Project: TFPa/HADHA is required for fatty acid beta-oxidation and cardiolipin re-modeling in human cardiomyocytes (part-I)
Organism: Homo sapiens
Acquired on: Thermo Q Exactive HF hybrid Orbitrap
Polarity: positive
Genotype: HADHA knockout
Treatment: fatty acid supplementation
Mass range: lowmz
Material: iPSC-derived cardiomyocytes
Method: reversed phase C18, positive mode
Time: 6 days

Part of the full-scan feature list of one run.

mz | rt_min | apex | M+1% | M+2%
130.1533 | 7.86 | 2.2e5 | - | -
214.0336 | 7.87 | 1.8e5 | - | -
580.2964 | 7.89 | 2.2e5 | - | -
254.8238 | 7.89 | 2.1e5 | - | -
415.2113 | 7.89 | 1.8e5 | - | -
196.1591 | 7.89 | 1.8e5 | - | -
435.3216 | 7.90 | 3.4e5 | 34 | -
547.5063 | 7.90 | 3.0e5 | 44 | -
214.0705 | 7.90 | 2.7e5 | - | -
130.1536 | 7.90 | 2.0e5 | - | -
214.0738 | 7.92 | 4.4e5 | - | -
130.1616 | 7.93 | 3.8e5 | - | -
214.9529 | 7.93 | 2.4e5 | - | -
213.2310 | 7.93 | 2.3e5 | - | -
130.1529 | 7.95 | 1.9e5 | - | -
135.0837 | 7.97 | 5.5e5 | 9 | -
819.6256 | 7.97 | 2.4e5 | 56 | -
605.5478 | 7.97 | 3.7e5 | 57 | -
814.6707 | 7.97 | 3.0e5 | 58 | -
750.5576 | 7.97 | 2.2e5 | - | -
198.1767 | 8.00 | 2.6e5 | - | -
149.0171 | 8.00 | 2.2e5 | - | -
130.1638 | 8.01 | 3.0e5 | - | -
214.1016 | 8.02 | 8.9e5 | - | -
579.2928 | 8.04 | 8.0e5 | - | -
647.5582 | 8.04 | 3.7e5 | - | -
691.4182 | 8.04 | 3.3e5 | 45 | -
279.1734 | 8.04 | 2.8e5 | - | -
750.5564 | 8.04 | 2.4e5 | - | -
342.1676 | 8.04 | 2.3e5 | - | -
673.5734 | 8.04 | 2.2e5 | 29 | -
214.1463 | 8.05 | 1.9e5 | - | -
214.0721 | 8.07 | 3.1e5 | - | -
414.2695 | 8.10 | 1.1e6 | - | -
698.6426 | 8.10 | 3.2e5 | 60 | -
676.6599 | 8.10 | 2.5e5 | 48 | -
608.6336 | 8.10 | 2.0e5 | 47 | -
210.0841 | 8.11 | 1.9e5 | - | -
674.6333 | 8.13 | 4.0e5 | - | -
751.7643 | 8.13 | 2.2e5 | - | -
214.9525 | 8.13 | 1.8e5 | - | -
214.0738 | 8.14 | 4.7e5 | - | -
130.1613 | 8.14 | 4.6e5 | - | -
632.6339 | 8.15 | 1.1e6 | 43 | -
737.7500 | 8.15 | 4.6e5 | 56 | 11
323.1965 | 8.18 | 6.4e5 | - | -
214.0666 | 8.18 | 2.0e5 | - | -
226.9512 | 8.19 | 4.1e5 | - | -
634.6493 | 8.19 | 3.5e5 | 48 | -
132.1382 | 8.21 | 7.5e5 | - | -
214.0705 | 8.22 | 2.3e5 | - | -
130.1533 | 8.23 | 2.2e5 | - | -
156.1131 | 8.24 | 1.2e6 | - | -
213.2317 | 8.25 | 2.0e5 | - | -
214.9536 | 8.25 | 2.0e5 | - | -
214.1086 | 8.26 | 2.8e5 | - | -
750.5575 | 8.28 | 2.0e5 | - | -
130.1641 | 8.29 | 2.4e5 | - | -
135.0838 | 8.29 | 5.6e5 | - | -
130.1532 | 8.29 | 2.1e5 | - | -
130.1659 | 8.31 | 1.9e5 | - | -
130.1613 | 8.35 | 4.4e5 | - | -
149.0161 | 8.36 | 2.0e5 | - | -
236.0725 | 8.39 | 9.2e5 | - | -
214.1016 | 8.39 | 8.5e5 | - | -
552.4898 | 8.40 | 1.0e6 | 42 | -
216.9227 | 8.40 | 5.6e5 | - | -
279.1447 | 8.40 | 3.0e5 | - | -
338.3415 | 8.40 | 2.5e5 | - | -
692.4208 | 8.40 | 2.3e5 | - | -
419.3153 | 8.40 | 2.1e5 | - | -
138.0913 | 8.41 | 2.5e5 | - | -
214.9523 | 8.41 | 2.4e5 | - | -
213.2306 | 8.41 | 2.3e5 | - | -
130.1535 | 8.44 | 2.0e5 | - | -
213.1606 | 8.44 | 1.9e5 | - | -
812.6549 | 8.45 | 6.7e5 | 68 | 24
817.6104 | 8.45 | 6.0e5 | 57 | 10
795.6286 | 8.45 | 1.9e5 | - | -
130.1616 | 8.46 | 4.3e5 | - | -
149.0302 | 8.46 | 1.8e5 | - | -
225.2092 | 8.48 | 7.0e5 | - | -
198.1766 | 8.48 | 2.6e5 | - | -
256.8204 | 8.50 | 2.5e5 | - | -
239.2246 | 8.52 | 2.4e5 | - | -
130.1533 | 8.53 | 2.2e5 | - | -
214.0331 | 8.53 | 2.1e5 | - | -
218.9198 | 8.54 | 2.2e5 | - | -
125.1074 | 8.54 | 4.3e5 | - | -
213.2319 | 8.54 | 2.3e5 | - | -
208.8911 | 8.55 | 1.8e5 | - | -
214.0670 | 8.56 | 1.8e5 | - | -
156.1131 | 8.56 | 1.2e6 | - | -
198.1766 | 8.57 | 2.6e5 | - | -
429.2400 | 8.59 | 2.4e5 | - | -
130.1614 | 8.60 | 5.6e5 | - | -
303.1469 | 8.60 | 3.2e5 | - | -
663.4529 | 8.60 | 2.2e5 | - | -
164.9205 | 8.60 | 2.1e5 | - | -
301.1945 | 8.60 | 2.1e5 | - | -
214.0704 | 8.64 | 2.5e5 | - | -
206.8938 | 8.64 | 2.4e5 | - | -
149.0194 | 8.64 | 4.0e5 | - | -
124.0870 | 8.65 | 3.1e5 | - | -
150.0266 | 8.66 | 2.4e6 | - | -
135.0838 | 8.66 | 5.4e5 | 10 | -
342.1675 | 8.67 | 2.5e5 | - | -
211.1935 | 8.68 | 8.1e5 | - | -
213.1909 | 8.68 | 2.7e5 | - | -
214.0303 | 8.69 | 1.9e5 | - | -
130.1531 | 8.69 | 1.9e5 | - | -
187.0615 | 8.70 | 8.7e5 | - | -
227.2063 | 8.71 | 2.6e5 | - | -
214.0701 | 8.72 | 3.0e5 | - | -
214.1053 | 8.73 | 4.8e5 | - | -
142.0039 | 8.73 | 2.3e5 | - | -
214.1017 | 8.74 | 9.5e5 | - | -
214.1468 | 8.74 | 1.9e5 | - | -
217.9686 | 8.74 | 1.9e5 | - | -
214.0991 | 8.74 | 9.7e5 | - | -
450.3578 | 8.77 | 1.8e5 | - | -
750.5579 | 8.77 | 2.0e5 | - | -
135.0837 | 8.78 | 4.8e5 | - | -
196.1799 | 8.80 | 2.0e5 | - | -
214.0800 | 8.81 | 1.2e6 | - | -
135.0838 | 8.81 | 5.4e5 | - | -
952.8110 | 8.83 | 4.0e5 | 55 | 15
903.6619 | 8.83 | 2.6e5 | 70 | 42
214.0704 | 8.83 | 2.1e5 | - | -
887.6881 | 8.84 | 1.8e6 | 67 | 24
966.8265 | 8.84 | 3.6e5 | 87 | 30
130.1615 | 8.84 | 5.1e5 | - | -
911.7664 | 8.84 | 3.1e5 | 36 | -
198.1766 | 8.84 | 2.6e5 | - | -
150.0266 | 8.85 | 2.5e6 | - | -
214.0333 | 8.85 | 1.9e5 | - | -
573.4876 | 8.86 | 8.3e5 | 37 | -
909.7442 | 8.87 | 5.8e5 | 82 | -
532.4391 | 8.87 | 4.2e5 | - | -
197.0808 | 8.87 | 4.1e5 | - | -
738.6598 | 8.87 | 1.8e5 | 35 | -
236.1675 | 8.88 | 1.1e6 | - | -
393.2901 | 8.88 | 4.2e5 | - | -
663.4536 | 8.88 | 2.7e5 | - | -
368.2703 | 8.88 | 2.0e5 | - | -
214.0739 | 8.88 | 4.4e5 | - | -
304.2104 | 8.88 | 2.1e5 | - | -
214.1009 | 8.89 | 1.0e6 | - | -
124.0870 | 8.89 | 3.8e5 | - | -
156.1131 | 8.90 | 1.4e6 | - | -
149.0304 | 8.90 | 2.4e5 | - | -
214.0360 | 8.90 | 2.4e5 | - | -
419.3152 | 8.90 | 2.3e5 | - | -
764.6763 | 8.91 | 3.9e5 | 48 | 11
814.6920 | 8.91 | 2.4e5 | - | -
415.2113 | 8.91 | 2.1e5 | - | -
218.0843 | 8.91 | 2.0e5 | - | -
200.0737 | 8.92 | 6.9e5 | - | -
121.0284 | 8.92 | 3.3e5 | - | -
840.7069 | 8.92 | 2.8e5 | 56 | -
130.1527 | 8.92 | 2.2e5 | - | -
171.1491 | 8.95 | 6.8e5 | - | -
214.0704 | 8.95 | 2.8e5 | - | -
187.0575 | 8.95 | 5.5e5 | 18 | -
226.2167 | 8.95 | 2.1e5 | - | -
626.5225 | 8.97 | 1.9e5 | - | -
214.1087 | 8.98 | 2.5e5 | - | -
625.5187 | 9.00 | 4.1e5 | - | -
450.3578 | 9.00 | 1.9e5 | - | -
196.1591 | 9.01 | 1.8e5 | - | -
866.7232 | 9.03 | 2.6e5 | 60 | -
210.0841 | 9.03 | 2.0e5 | - | -
214.0326 | 9.03 | 4.2e5 | - | -
279.1770 | 9.03 | 3.5e5 | - | -
279.1735 | 9.03 | 3.1e5 | - | -
213.2316 | 9.05 | 2.2e5 | - | -
214.9527 | 9.05 | 2.0e5 | - | -
130.1533 | 9.06 | 2.3e5 | - | -
130.1531 | 9.06 | 2.0e5 | - | -
303.1470 | 9.07 | 2.2e5 | - | -
214.0336 | 9.07 | 3.6e5 | - | -
227.2063 | 9.08 | 2.4e5 | - | -
413.2661 | 9.09 | 2.1e6 | 29 | -
213.1910 | 9.09 | 2.6e5 | - | -
218.9198 | 9.09 | 1.9e5 | - | -
216.0944 | 9.10 | 7.9e5 | - | -
214.0739 | 9.10 | 5.1e5 | - | -
317.1148 | 9.10 | 4.9e5 | - | -
216.9227 | 9.10 | 3.6e5 | - | -
579.2925 | 9.10 | 3.1e5 | 39 | -
226.9512 | 9.10 | 3.4e5 | - | -
214.1017 | 9.11 | 9.3e5 | - | -
130.1614 | 9.11 | 5.7e5 | - | -
160.0228 | 9.11 | 5.1e5 | - | -
338.2325 | 9.12 | 6.7e5 | - | -
214.1053 | 9.12 | 5.0e5 | - | -
149.0164 | 9.12 | 2.3e5 | - | -
850.7059 | 9.15 | 2.5e5 | 76 | -
353.2517 | 9.15 | 2.8e5 | - | -
149.0291 | 9.15 | 1.9e5 | - | -
437.3455 | 9.15 | 1.8e5 | - | -
790.6917 | 9.16 | 3.2e5 | 54 | -
409.3828 | 9.16 | 2.7e5 | 43 | -
706.6496 | 9.16 | 2.6e5 | 44 | -
821.6619 | 9.16 | 1.9e5 | 56 | -
797.7848 | 9.17 | 2.6e5 | 61 | 18
575.5031 | 9.17 | 2.1e5 | - | -
447.3469 | 9.18 | 3.0e5 | - | -
214.0308 | 9.18 | 1.8e5 | - | -
188.0547 | 9.19 | 5.6e5 | - | -
912.8004 | 9.19 | 2.1e5 | - | -
279.1735 | 9.20 | 3.4e5 | - | -
338.3416 | 9.20 | 2.2e5 | 25 | -
156.1131 | 9.21 | 1.4e6 | - | -
757.6127 | 9.22 | 1.1e6 | 55 | 17
573.4877 | 9.22 | 2.8e5 | 40 | -
918.7542 | 9.22 | 6.3e5 | 68 | 27
866.7232 | 9.22 | 1.9e5 | - | -
843.7265 | 9.23 | 6.8e5 | 48 | 9
892.7391 | 9.23 | 5.4e5 | 77 | -
214.0346 | 9.25 | 2.9e5 | - | -
130.1642 | 9.25 | 2.7e5 | - | -
198.1766 | 9.25 | 2.3e5 | - | -
214.0703 | 9.25 | 2.9e5 | - | -
214.9538 | 9.25 | 2.2e5 | - | -
213.2298 | 9.25 | 2.0e5 | - | -
628.5378 | 9.26 | 2.3e5 | - | -
220.0510 | 9.27 | 1.8e5 | - | -
908.7449 | 9.28 | 1.8e6 | 60 | 20
197.0808 | 9.28 | 1.3e6 | 14 | -
816.7076 | 9.28 | 1.1e6 | 51 | -
627.5342 | 9.28 | 4.4e5 | - | -
901.6466 | 9.28 | 3.3e5 | 67 | -
220.1753 | 9.28 | 3.0e5 | - | -
220.4263 | 9.28 | 2.1e5 | - | -
441.2994 | 9.28 | 2.0e5 | - | -
220.1820 | 9.28 | 1.9e5 | - | -
950.7955 | 9.29 | 2.6e6 | 84 | 29
907.7285 | 9.29 | 1.5e6 | - | -
964.8111 | 9.29 | 1.4e6 | 86 | 32
842.7232 | 9.29 | 1.2e6 | - | -
936.7804 | 9.29 | 6.9e5 | 64 | 36
922.7633 | 9.29 | 3.3e5 | 80 | -
535.3781 | 9.29 | 2.8e5 | - | -
467.3158 | 9.29 | 2.6e5 | - | -
399.2528 | 9.29 | 2.5e5 | - | -
671.5041 | 9.29 | 1.9e5 | - | -
921.7470 | 9.29 | 1.8e5 | - | -
713.5504 | 9.29 | 1.8e5 | 28 | -
304.2097 | 9.30 | 2.3e5 | - | -
129.1022 | 9.32 | 6.5e5 | - | -
945.7732 | 9.32 | 6.3e5 | - | -
740.6762 | 9.32 | 4.7e5 | 54 | -
625.5189 | 9.32 | 2.2e5 | 32 | -
192.0735 | 9.33 | 1.8e5 | - | -
971.7875 | 9.34 | 5.0e5 | 38 | -
970.7853 | 9.34 | 4.6e5 | - | -
944.7703 | 9.36 | 7.2e5 | - | -
836.7690 | 9.36 | 2.0e5 | 34 | -
975.7394 | 9.36 | 1.9e5 | 59 | -
949.7247 | 9.36 | 2.8e5 | 81 | -
766.6918 | 9.37 | 9.2e5 | 57 | 16
923.7076 | 9.37 | 2.1e5 | 81 | -
771.6466 | 9.38 | 5.1e5 | 40 | -
938.8163 | 9.38 | 2.5e5 | 54 | -
868.7389 | 9.39 | 1.7e6 | 74 | -
492.4045 | 9.39 | 1.4e6 | 33 | -
352.2482 | 9.39 | 1.2e6 | - | -
381.2830 | 9.39 | 8.7e5 | - | -
873.6943 | 9.39 | 8.7e5 | 57 | 19
464.3733 | 9.39 | 4.1e5 | - | -
579.2927 | 9.39 | 3.5e5 | - | -
832.6967 | 9.39 | 3.4e5 | - | -
833.6991 | 9.39 | 3.0e5 | - | -
691.4174 | 9.39 | 1.9e5 | - | -
214.1014 | 9.40 | 9.0e5 | - | -
214.1460 | 9.40 | 2.1e5 | - | -
847.6783 | 9.41 | 3.9e5 | 60 | -
876.8010 | 9.42 | 2.5e5 | 79 | -
196.1805 | 9.43 | 1.8e5 | - | -
797.6630 | 9.44 | 1.2e6 | 48 | 17
862.7859 | 9.44 | 4.1e5 | 77 | -
213.1909 | 9.44 | 2.6e5 | - | -
750.5582 | 9.44 | 2.4e5 | 49 | -
480.3958 | 9.44 | 1.9e5 | - | -
214.1018 | 9.47 | 8.6e5 | - | -
142.0040 | 9.47 | 2.4e5 | - | -
925.7254 | 9.48 | 1.4e6 | 58 | 23
899.7100 | 9.48 | 8.8e5 | - | -
1004.8633 | 9.48 | 2.7e5 | - | -
279.1448 | 9.49 | 3.7e5 | - | -
135.0838 | 9.50 | 5.7e5 | - | -
990.8479 | 9.50 | 3.7e5 | - | -
941.6979 | 9.50 | 2.1e5 | - | -
900.7132 | 9.51 | 5.7e5 | - | -
965.8354 | 9.51 | 2.2e5 | - | -
214.1012 | 9.53 | 8.8e5 | - | -
902.8151 | 9.53 | 2.7e5 | 60 | 24
214.1088 | 9.53 | 2.5e5 | - | -
368.2702 | 9.53 | 2.2e5 | - | -
1005.8671 | 9.53 | 1.9e5 | - | -
601.5191 | 9.54 | 2.1e6 | 46 | 13
914.8170 | 9.54 | 8.0e5 | 61 | 17
820.7303 | 9.54 | 7.5e5 | 24 | -
928.8323 | 9.54 | 4.7e5 | - | -
944.7696 | 9.54 | 3.2e5 | 51 | -
978.8474 | 9.54 | 3.0e5 | 64 | -
991.8513 | 9.54 | 3.0e5 | - | -
964.8323 | 9.54 | 2.9e5 | - | -
575.5035 | 9.54 | 2.7e5 | 28 | -
724.6817 | 9.54 | 2.0e5 | 64 | -
599.5035 | 9.55 | 3.6e5 | 33 | -
949.7990 | 9.55 | 2.5e5 | - | -
214.0705 | 9.56 | 2.4e5 | - | -
214.9524 | 9.57 | 2.4e5 | - | -
213.2293 | 9.57 | 1.9e5 | - | -
750.6965 | 9.58 | 5.4e5 | 53 | 9
970.7853 | 9.58 | 3.5e5 | 73 | -
369.3518 | 9.58 | 2.4e5 | 23 | -
888.8017 | 9.58 | 5.7e5 | 60 | -
954.8480 | 9.58 | 4.9e5 | 65 | -
627.5349 | 9.58 | 3.0e5 | 53 | -
929.8363 | 9.58 | 2.8e5 | - | -
996.8012 | 9.58 | 2.2e5 | 87 | -
688.6034 | 9.58 | 2.1e5 | 61 | -
900.7958 | 9.58 | 2.0e5 | - | -
823.6788 | 9.59 | 9.8e5 | 55 | 18
940.8330 | 9.59 | 6.6e5 | 67 | -
926.8142 | 9.59 | 2.4e5 | 62 | -
755.6521 | 9.59 | 1.8e5 | 32 | -
654.6395 | 9.59 | 1.8e5 | 41 | -
214.1012 | 9.61 | 7.5e5 | - | -
410.3861 | 9.61 | 3.3e5 | - | -
214.1053 | 9.61 | 4.4e5 | - | -
409.3827 | 9.63 | 1.0e6 | - | -
708.6656 | 9.63 | 2.3e5 | - | -
966.8482 | 9.63 | 9.4e5 | 66 | 27
952.8320 | 9.63 | 3.1e5 | 68 | -
904.7342 | 9.63 | 2.4e5 | - | -
149.0302 | 9.63 | 2.3e5 | - | -
239.2246 | 9.63 | 1.8e5 | - | -
980.8636 | 9.65 | 6.4e5 | 71 | 23
917.6982 | 9.65 | 3.1e5 | - | -
751.5615 | 9.65 | 2.0e5 | - | -
214.1086 | 9.66 | 2.5e5 | - | -
214.1016 | 9.67 | 9.6e5 | - | -
214.0315 | 9.68 | 3.2e5 | - | -
138.0913 | 9.68 | 2.6e5 | - | -
825.8169 | 9.68 | 2.3e5 | 72 | -
480.3955 | 9.69 | 2.2e5 | - | -
190.0499 | 9.69 | 2.0e5 | - | -
304.2087 | 9.69 | 2.1e5 | - | -
891.6835 | 9.70 | 2.8e5 | - | -
210.0840 | 9.70 | 2.3e5 | - | -
978.7603 | 9.71 | 4.1e5 | - | -
224.2007 | 9.71 | 2.2e5 | - | -
998.8164 | 9.71 | 3.9e5 | 75 | -
1030.8786 | 9.71 | 2.0e5 | 79 | -
214.0687 | 9.73 | 2.3e5 | - | -
130.1637 | 9.74 | 3.3e5 | - | -
972.8014 | 9.75 | 1.7e6 | 71 | 32
951.7411 | 9.75 | 1.2e6 | 64 | -
977.7563 | 9.75 | 6.2e5 | - | -
1016.8643 | 9.75 | 2.8e5 | 86 | -
1000.8242 | 9.75 | 2.1e5 | - | -
227.2063 | 9.75 | 2.0e5 | - | -
876.7132 | 9.76 | 1.4e6 | 30 | 8
281.1649 | 9.76 | 9.8e5 | - | -
846.7458 | 9.76 | 9.1e5 | - | -
167.0338 | 9.76 | 6.1e5 | - | -
279.1410 | 9.76 | 3.8e5 | - | -
928.8308 | 9.76 | 3.5e5 | 65 | -
915.8202 | 9.76 | 3.3e5 | 40 | -
579.2928 | 9.76 | 2.8e5 | - | -
715.6217 | 9.76 | 2.5e5 | - | -
303.1470 | 9.76 | 2.4e5 | - | -
832.7383 | 9.76 | 1.9e5 | - | -
1003.7710 | 9.76 | 1.9e5 | - | -
892.6867 | 9.76 | 1.8e5 | - | -
216.9227 | 9.76 | 4.4e5 | - | -
369.3518 | 9.76 | 2.3e5 | 27 | -
130.1661 | 9.76 | 1.8e5 | - | -
750.5582 | 9.77 | 2.1e5 | - | -
858.7539 | 9.77 | 2.0e5 | 68 | -
875.7097 | 9.78 | 2.2e6 | - | -
849.6941 | 9.78 | 1.8e6 | 65 | -
714.6187 | 9.78 | 4.3e5 | - | -
226.9512 | 9.78 | 3.7e5 | - | -
891.6842 | 9.79 | 2.3e5 | - | -
213.2299 | 9.79 | 2.1e5 | - | -
214.0800 | 9.80 | 9.9e5 | - | -
142.0039 | 9.80 | 2.5e5 | - | -
214.0315 | 9.81 | 2.2e5 | - | -
773.6624 | 9.82 | 6.5e5 | 50 | -
135.0838 | 9.82 | 5.6e5 | 12 | -
130.1613 | 9.82 | 5.4e5 | - | -
838.7851 | 9.83 | 4.0e5 | 48 | -
158.1538 | 9.83 | 2.0e5 | - | -
799.6786 | 9.84 | 1.6e6 | 58 | 18
233.1121 | 9.84 | 4.3e5 | - | -
